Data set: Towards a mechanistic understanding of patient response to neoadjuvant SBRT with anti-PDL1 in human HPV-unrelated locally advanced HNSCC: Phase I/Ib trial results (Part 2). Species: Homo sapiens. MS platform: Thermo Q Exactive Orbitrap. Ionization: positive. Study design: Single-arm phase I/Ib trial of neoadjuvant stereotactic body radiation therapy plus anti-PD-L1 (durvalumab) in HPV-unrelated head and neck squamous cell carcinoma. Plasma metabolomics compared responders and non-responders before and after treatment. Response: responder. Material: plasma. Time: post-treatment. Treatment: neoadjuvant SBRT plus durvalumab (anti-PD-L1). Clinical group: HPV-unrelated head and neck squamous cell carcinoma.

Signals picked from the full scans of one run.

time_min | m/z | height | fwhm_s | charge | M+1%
0.61 | 332.948 | 1.2e5 | 1 | - | -
0.61 | 268.961 | 1.2e5 | 3 | - | -
0.61 | 223.929 | 1.1e5 | 2 | - | -
0.61 | 112.087 | 8.3e4 | 2 | - | -
0.62 | 130.492 | 4.5e5 | 2 | - | -
0.62 | 826.804 | 2.6e5 | 1 | - | -
0.62 | 292.914 | 1.8e5 | 2 | - | -
0.62 | 576.844 | 1.6e5 | 2 | - | -
0.62 | 894.791 | 1.6e5 | 2 | - | -
0.62 | 810.826 | 1.5e5 | 1 | - | -
0.62 | 238.907 | 1.2e5 | 2 | - | -
0.62 | 442.869 | 8.9e4 | 1 | - | -
0.62 | 767.841 | 4.6e5 | 2 | - | -
0.62 | 304.895 | 4.2e5 | 2 | - | -
0.62 | 968.795 | 3.6e5 | 1 | - | -
0.62 | 680.868 | 3.6e5 | 2 | - | -
0.62 | 597.873 | 3.5e5 | 1 | - | -
0.62 | 801.835 | 3.4e5 | 2 | - | -
0.62 | 748.855 | 3.2e5 | 2 | - | -
0.62 | 139.497 | 3.2e5 | 2 | - | -
0.62 | 869.823 | 3.0e5 | 1 | - | -
0.62 | 118.984 | 2.5e5 | 3 | - | -
0.62 | 816.843 | 2.3e5 | 2 | - | -
0.62 | 372.883 | 2.2e5 | 2 | - | -
0.62 | 508.857 | 2.1e5 | 2 | - | -
0.62 | 154.907 | 2.0e5 | 2 | - | -
0.62 | 644.832 | 1.8e5 | 2 | - | -
0.62 | 884.830 | 1.7e5 | 1 | - | -
0.62 | 306.894 | 1.7e5 | 2 | - | -
0.62 | 952.818 | 1.3e5 | 1 | - | -
0.62 | 712.820 | 1.2e5 | 1 | - | -
0.62 | 787.828 | 1.1e5 | 2 | - | -
0.62 | 111.537 | 1.0e5 | 4 | - | -
0.63 | 805.345 | 3.4e5 | 1 | - | -
0.63 | 835.828 | 3.2e5 | 1 | - | -
0.63 | 173.078 | 2.8e5 | 4 | - | -
0.63 | 440.870 | 2.7e5 | 2 | - | -
0.63 | 937.809 | 2.5e5 | 1 | - | -
0.63 | 313.035 | 2.4e5 | 2 | - | -
0.63 | 109.978 | 2.0e5 | 3 | - | -
0.63 | 903.817 | 2.0e5 | 1 | - | -
0.63 | 563.879 | 1.8e5 | 2 | - | -
0.63 | 673.847 | 1.7e5 | 1 | - | -
0.63 | 707.841 | 1.7e5 | 2 | - | -
0.63 | 734.348 | 1.6e5 | 1 | - | -
0.63 | 463.025 | 1.5e5 | 1 | - | -
0.63 | 239.089 | 1.4e5 | 5 | - | -
0.63 | 531.012 | 1.4e5 | 1 | - | -
0.63 | 443.867 | 1.3e5 | 2 | - | -
0.63 | 129.139 | 1.2e5 | 2 | - | -
0.63 | 250.890 | 1.0e5 | 2 | - | -
0.63 | 449.010 | 9.9e4 | 1 | - | -
0.63 | 245.048 | 9.8e4 | 2 | - | -
0.63 | 149.018 | 9.6e4 | 1 | - | -
0.63 | 193.131 | 8.8e4 | 2 | - | -
0.63 | 846.824 | 4.3e5 | 1 | - | -
0.63 | 771.352 | 4.3e5 | 1 | - | -
0.63 | 200.040 | 4.2e5 | 3 | - | -
0.63 | 327.051 | 4.1e5 | 2 | - | -
0.63 | 922.799 | 3.6e5 | 2 | - | -
0.63 | 178.059 | 3.5e5 | 2 | - | -
0.63 | 608.868 | 3.3e5 | 2 | - | -
0.63 | 155.079 | 2.9e5 | 2 | - | -
0.63 | 839.339 | 2.5e5 | 1 | - | -
0.63 | 151.005 | 2.4e5 | 4 | - | -
0.63 | 161.128 | 2.1e5 | 2 | - | -
0.63 | 532.894 | 1.8e5 | 1 | - | -
0.63 | 259.064 | 1.7e5 | 2 | - | -
0.63 | 129.052 | 1.6e5 | 4 | - | -
0.63 | 395.038 | 1.6e5 | 2 | - | -
0.63 | 157.083 | 1.2e5 | 4 | - | -
0.63 | 381.022 | 1.2e5 | 1 | - | -
0.63 | 336.015 | 1.2e5 | 2 | - | -
0.63 | 474.940 | 1.2e5 | 2 | - | -
0.63 | 652.850 | 1.1e5 | 1 | - | -
0.64 | 629.861 | 4.4e5 | 2 | 1 | 39
0.64 | 504.866 | 4.4e5 | 1 | - | -
0.64 | 322.886 | 4.3e5 | 1 | - | -
0.64 | 189.160 | 3.9e5 | 3 | - | -
0.64 | 368.892 | 3.6e5 | 1 | - | -
0.64 | 122.924 | 2.8e5 | 2 | - | -
0.64 | 833.823 | 2.7e5 | 2 | - | -
0.64 | 394.874 | 2.3e5 | 2 | - | -
0.64 | 462.861 | 2.1e5 | 2 | - | -
0.64 | 287.070 | 1.9e5 | 2 | - | -
0.64 | 901.811 | 1.9e5 | 2 | - | -
0.64 | 312.910 | 1.7e5 | 1 | - | -
0.64 | 170.092 | 1.4e5 | 4 | - | -
0.64 | 406.951 | 1.3e5 | 2 | - | -
0.64 | 263.013 | 1.3e5 | 2 | - | -
0.64 | 317.115 | 1.2e5 | 3 | - | -
0.64 | 176.936 | 1.0e5 | 2 | - | -
0.64 | 326.886 | 1.0e5 | 2 | - | -
0.64 | 830.807 | 4.6e5 | 1 | - | -
0.64 | 734.813 | 1.8e5 | 1 | - | -
0.64 | 188.176 | 1.4e5 | 2 | - | -
0.64 | 598.837 | 1.3e5 | 1 | - | -
0.64 | 181.083 | 1.1e5 | 3 | - | -
0.64 | 189.134 | 7.9e4 | 2 | - | -
0.65 | 300.884 | 4.5e5 | 1 | - | -
0.65 | 255.977 | 4.5e5 | 2 | - | -
0.65 | 280.092 | 2.0e5 | 1 | - | -
0.65 | 120.003 | 4.6e5 | 2 | - | -
0.65 | 210.888 | 4.6e5 | 2 | - | -
0.65 | 177.025 | 4.4e5 | 2 | - | -
0.65 | 105.042 | 4.0e5 | 2 | - | -
0.65 | 186.912 | 3.3e5 | 2 | - | -
0.65 | 540.792 | 2.6e5 | 1 | - | -
0.65 | 244.870 | 2.6e5 | 2 | - | -
0.65 | 137.071 | 2.5e5 | 1 | - | -
0.65 | 112.896 | 2.4e5 | 1 | - | -
0.65 | 121.974 | 1.5e5 | 1 | - | -
0.66 | 151.048 | 4.3e5 | 2 | - | -
0.66 | 220.066 | 4.1e5 | 1 | - | -
0.66 | 268.846 | 4.0e5 | 1 | - | -
0.66 | 106.050 | 2.7e5 | 2 | - | -
0.66 | 214.006 | 2.6e5 | 1 | - | -
0.66 | 152.032 | 2.5e5 | 2 | - | -
0.66 | 155.043 | 2.2e5 | 2 | - | -
0.66 | 308.954 | 2.1e5 | 1 | - | -
0.66 | 158.003 | 1.2e5 | 1 | - | -
0.67 | 159.076 | 4.6e5 | 2 | - | -
0.67 | 306.957 | 4.1e5 | 1 | - | -
0.67 | 102.055 | 3.7e5 | 2 | - | -
0.67 | 205.068 | 1.9e5 | 1 | - | -
0.67 | 79.042 | 2.5e5 | 3 | - | -
0.68 | 365.105 | 3.8e5 | 1 | - | -
0.68 | 190.118 | 3.7e5 | 2 | - | -
0.68 | 132.987 | 3.5e5 | 1 | - | -
0.68 | 126.022 | 2.8e5 | 2 | - | -
0.68 | 315.079 | 4.5e5 | 2 | - | -
0.68 | 189.074 | 4.0e5 | 1 | - | -
0.68 | 229.031 | 3.6e5 | 1 | - | -
0.68 | 197.006 | 3.5e5 | 1 | - | -
0.68 | 133.061 | 3.4e5 | 2 | - | -
0.68 | 241.030 | 3.1e5 | 4 | - | -
0.68 | 153.138 | 2.9e5 | 1 | - | -
0.68 | 85.028 | 1.6e5 | 2 | - | -
0.68 | 331.006 | 1.3e5 | 2 | - | -
0.69 | 673.848 | 4.7e5 | 2 | - | -
0.69 | 442.975 | 4.5e5 | 1 | - | -
0.69 | 232.154 | 4.3e5 | 1 | - | -
0.69 | 103.955 | 4.2e5 | 1 | - | -
0.69 | 121.966 | 3.9e5 | 1 | - | -
0.69 | 146.027 | 3.6e5 | 1 | - | -
0.69 | 212.007 | 3.5e5 | 2 | - | -
0.69 | 68.997 | 3.3e5 | 2 | - | -
0.69 | 163.053 | 2.6e5 | 1 | - | -
0.69 | 176.037 | 2.6e5 | 1 | - | -
0.69 | 148.043 | 2.2e5 | 2 | - | -
0.69 | 202.118 | 2.2e5 | 1 | - | -
0.69 | 123.055 | 2.0e5 | 2 | - | -
0.69 | 735.796 | 1.7e5 | 1 | - | -
0.69 | 287.979 | 1.5e5 | 2 | - | -
0.69 | 275.111 | 1.3e5 | 1 | - | -
0.69 | 289.980 | 3.5e5 | 2 | - | -
0.69 | 733.833 | 3.4e5 | 3 | - | -
0.69 | 181.072 | 2.8e5 | 1 | - | -
0.69 | 782.804 | 2.1e5 | 1 | - | -
0.69 | 125.023 | 1.8e5 | 1 | - | -
0.69 | 149.060 | 1.2e5 | 2 | - | -
0.70 | 539.868 | 4.3e5 | 3 | - | -
0.70 | 677.784 | 3.8e5 | 3 | - | -
0.70 | 140.011 | 2.4e5 | 5 | - | -
0.70 | 658.739 | 2.0e5 | 2 | - | -
0.70 | 444.851 | 1.5e5 | 5 | - | -
0.70 | 213.147 | 1.0e5 | 23 | - | -
0.70 | 90.507 | 9.5e4 | 3 | - | -
0.70 | 376.878 | 1.9e5 | 6 | - | -
0.70 | 522.841 | 1.1e5 | 3 | - | -
0.70 | 363.976 | 1.0e5 | 4 | - | -
0.70 | 521.901 | 7.9e4 | 4 | - | -
0.70 | 111.522 | 6.8e4 | 1 | - | -
0.71 | 317.948 | 2.1e5 | 4 | - | -
0.71 | 377.877 | 1.1e5 | 4 | - | -
0.71 | 167.047 | 5.9e4 | 2 | - | -
0.71 | 215.045 | 1.5e5 | 3 | - | -
0.71 | 235.060 | 1.3e5 | 3 | - | -
0.71 | 243.099 | 7.1e4 | 2 | - | -
0.71 | 117.079 | 5.1e4 | 3 | - | -
0.71 | 95.085 | 4.9e4 | 3 | - | -
0.72 | 673.813 | 3.1e5 | 4 | - | -
0.72 | 657.819 | 1.9e5 | 4 | - | -
0.72 | 292.912 | 1.6e5 | 4 | - | -
0.72 | 643.237 | 1.5e5 | 5 | - | -
0.72 | 159.055 | 1.4e5 | 4 | - | -
0.72 | 146.047 | 1.3e5 | 3 | - | -
0.72 | 554.756 | 1.2e5 | 4 | - | -
0.72 | 359.903 | 1.1e5 | 3 | - | -
0.72 | 641.736 | 9.6e4 | 2 | - | -
0.72 | 118.052 | 8.9e4 | 1 | - | -
0.72 | 234.052 | 8.7e4 | 3 | - | -
0.72 | 316.978 | 5.8e4 | 4 | - | -
0.72 | 487.872 | 3.9e5 | 4 | - | -
0.72 | 314.962 | 1.5e5 | 3 | - | -
0.72 | 445.861 | 1.1e5 | 4 | - | -
0.72 | 313.426 | 7.8e4 | 5 | - | -
0.72 | 219.076 | 7.1e4 | 3 | - | -
0.72 | 127.075 | 6.4e4 | 2 | - | -
0.72 | 81.045 | 4.7e4 | 5 | - | -
